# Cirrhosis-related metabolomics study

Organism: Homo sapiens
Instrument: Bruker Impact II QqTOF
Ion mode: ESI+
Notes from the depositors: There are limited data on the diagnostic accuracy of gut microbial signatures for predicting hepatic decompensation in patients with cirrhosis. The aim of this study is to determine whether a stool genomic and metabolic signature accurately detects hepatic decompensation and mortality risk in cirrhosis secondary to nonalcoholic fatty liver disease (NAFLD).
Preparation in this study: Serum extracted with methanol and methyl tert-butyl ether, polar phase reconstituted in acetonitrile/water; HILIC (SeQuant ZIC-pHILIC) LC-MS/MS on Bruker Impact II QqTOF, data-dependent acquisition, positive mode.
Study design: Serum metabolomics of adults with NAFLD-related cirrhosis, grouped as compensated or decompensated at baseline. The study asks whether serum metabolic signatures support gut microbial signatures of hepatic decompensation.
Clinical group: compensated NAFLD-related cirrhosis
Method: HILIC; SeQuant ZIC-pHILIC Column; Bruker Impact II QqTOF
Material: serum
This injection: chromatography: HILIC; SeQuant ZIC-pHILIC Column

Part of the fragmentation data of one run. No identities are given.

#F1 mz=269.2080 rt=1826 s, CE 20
- 250.9870 (100.00)
- 223.9762 (51.90)
- 241.9880 (44.73)
- 251.9826 (30.74)
- 98.9840 (12.10)

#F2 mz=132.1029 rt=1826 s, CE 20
- 86.0958 (100.00)

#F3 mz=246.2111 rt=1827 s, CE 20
- 246.2067 (100.00)

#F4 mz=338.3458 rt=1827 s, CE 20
- 338.3423 (100.00)

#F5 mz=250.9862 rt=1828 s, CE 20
- 223.9752 (100.00)
- 241.9876 (87.99)
- 250.9883 (57.67)
- 196.9650 (56.15)

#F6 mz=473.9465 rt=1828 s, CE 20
- 464.9554 (100.00)

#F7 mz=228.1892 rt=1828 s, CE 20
- 95.0851 (100.00)
- 109.1011 (48.80)
- 81.0703 (45.73)
- 67.0540 (43.31)

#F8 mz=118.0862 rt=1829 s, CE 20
- 72.0804 (100.00)

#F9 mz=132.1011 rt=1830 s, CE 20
- 86.0963 (100.00)

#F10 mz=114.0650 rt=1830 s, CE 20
- 114.0669 (100.00)

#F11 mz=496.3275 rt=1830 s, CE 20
- 104.1069 (100.00)
- 184.0720 (79.20)

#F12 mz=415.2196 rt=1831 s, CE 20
- 119.0858 (100.00)

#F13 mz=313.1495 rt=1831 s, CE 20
- 91.0541 (100.00)
- 149.0238 (40.26)
- 297.2783 (35.06)
- 279.2311 (33.42)

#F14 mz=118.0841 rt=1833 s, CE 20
- 72.0806 (100.00)

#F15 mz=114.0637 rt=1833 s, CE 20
- 70.0652 (100.00)
- 114.0663 (71.44)

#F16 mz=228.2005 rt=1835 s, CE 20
- 95.0859 (100.00)
- 81.0693 (59.72)
- 109.1021 (42.36)
- 69.0688 (39.77)
- 83.0856 (36.40)

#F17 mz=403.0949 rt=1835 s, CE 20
- 403.0910 (100.00)

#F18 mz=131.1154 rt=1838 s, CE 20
- 86.0964 (100.00)
- 131.1180 (37.23)

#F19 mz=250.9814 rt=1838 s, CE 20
- 223.9765 (100.00)
- 241.9862 (78.08)
- 196.9655 (40.41)

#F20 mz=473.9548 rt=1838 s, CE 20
- 473.9558 (100.00)
- 465.9507 (49.61)

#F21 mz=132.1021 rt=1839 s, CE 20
- 86.0964 (100.00)

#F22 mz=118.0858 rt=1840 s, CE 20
- 72.0809 (100.00)

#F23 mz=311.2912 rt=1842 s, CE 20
- 91.0541 (100.00)
- 297.2786 (44.85)
- 149.0227 (36.28)

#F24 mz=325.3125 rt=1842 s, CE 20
- 311.2935 (100.00)

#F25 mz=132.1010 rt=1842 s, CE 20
- 86.0962 (100.00)

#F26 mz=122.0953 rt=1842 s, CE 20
- 122.0970 (100.00)

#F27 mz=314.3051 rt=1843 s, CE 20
- 91.0540 (100.00)
- 297.2793 (47.71)
- 279.2300 (32.47)
- 149.0242 (31.79)

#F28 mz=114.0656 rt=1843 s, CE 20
- 70.0644 (100.00)
- 114.0673 (81.45)

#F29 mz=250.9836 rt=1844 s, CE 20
- 223.9767 (100.00)
- 241.9878 (66.46)
- 196.9659 (65.72)
- 250.9875 (43.36)

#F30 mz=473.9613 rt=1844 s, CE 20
- 473.9582 (100.00)
- 464.9561 (71.78)

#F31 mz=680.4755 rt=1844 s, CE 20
- 663.4559 (100.00)
- 664.4566 (53.91)
- 665.4636 (16.64)
- 607.3935 (16.55)

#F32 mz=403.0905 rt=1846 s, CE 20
- 403.0918 (100.00)

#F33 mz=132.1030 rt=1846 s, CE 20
- 86.0965 (100.00)

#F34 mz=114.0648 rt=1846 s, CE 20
- 70.0648 (100.00)
- 114.0660 (99.76)

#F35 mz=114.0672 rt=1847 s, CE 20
- 114.0670 (100.00)
- 70.0648 (80.62)

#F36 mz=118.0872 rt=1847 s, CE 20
- 72.0805 (100.00)

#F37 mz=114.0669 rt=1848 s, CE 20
- 114.0668 (100.00)
- 70.0649 (43.80)

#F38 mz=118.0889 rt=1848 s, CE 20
- 72.0807 (100.00)

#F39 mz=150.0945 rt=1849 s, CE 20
- 150.0920 (100.00)

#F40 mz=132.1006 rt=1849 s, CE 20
- 86.0967 (100.00)

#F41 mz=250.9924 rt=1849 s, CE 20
- 223.9757 (100.00)
- 241.9883 (96.88)
- 196.9643 (68.60)

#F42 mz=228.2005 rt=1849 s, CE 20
- 95.0853 (100.00)
- 81.0690 (34.33)
- 109.1014 (31.79)
- 67.0542 (29.81)

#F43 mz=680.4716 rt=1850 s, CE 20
- 663.4509 (100.00)
- 664.4597 (52.64)
- 607.3945 (24.18)
- 608.3896 (15.55)
- 665.4637 (13.81)

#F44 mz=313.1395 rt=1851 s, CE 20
- 91.0540 (100.00)
- 297.2794 (30.62)
- 279.2312 (29.69)
- 149.0233 (26.42)

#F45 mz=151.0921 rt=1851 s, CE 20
- 150.0928 (100.00)

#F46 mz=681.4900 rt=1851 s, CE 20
- 663.4520 (100.00)
- 664.4595 (40.77)
- 607.3926 (19.31)
- 665.4615 (14.75)

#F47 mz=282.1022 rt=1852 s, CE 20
- 223.9775 (100.00)

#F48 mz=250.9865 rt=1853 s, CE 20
- 223.9758 (100.00)
- 241.9871 (83.79)
- 196.9649 (60.21)
- 250.9885 (43.02)

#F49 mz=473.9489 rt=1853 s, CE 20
- 473.9539 (100.00)
- 464.9584 (98.68)

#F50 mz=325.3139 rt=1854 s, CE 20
- 311.2972 (100.00)

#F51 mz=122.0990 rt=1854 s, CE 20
- 122.0974 (100.00)

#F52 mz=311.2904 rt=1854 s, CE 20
- 91.0541 (100.00)
- 149.0232 (34.42)
- 297.2801 (28.32)

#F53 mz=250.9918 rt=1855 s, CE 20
- 241.9875 (100.00)
- 223.9769 (88.43)
- 250.9890 (59.08)
- 196.9660 (50.63)

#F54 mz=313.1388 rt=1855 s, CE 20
- 91.0542 (100.00)
- 95.0859 (35.86)
- 149.0253 (32.01)
- 297.2765 (27.22)
- 279.2320 (23.41)

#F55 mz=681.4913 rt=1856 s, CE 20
- 663.4552 (100.00)
- 664.4573 (55.37)
- 607.3897 (31.69)

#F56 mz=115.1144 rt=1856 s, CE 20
- 72.0810 (100.00)
- 70.0651 (74.43)

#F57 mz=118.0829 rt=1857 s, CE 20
- 72.0803 (100.00)

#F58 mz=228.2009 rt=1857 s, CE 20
- 95.0855 (100.00)
- 67.0543 (63.38)
- 109.1017 (60.99)
- 83.0859 (33.42)

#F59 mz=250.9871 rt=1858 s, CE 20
- 241.9871 (100.00)
- 223.9762 (93.95)
- 250.9877 (45.51)
- 196.9654 (34.86)

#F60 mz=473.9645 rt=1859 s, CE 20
- 473.9575 (100.00)
- 464.9552 (76.42)
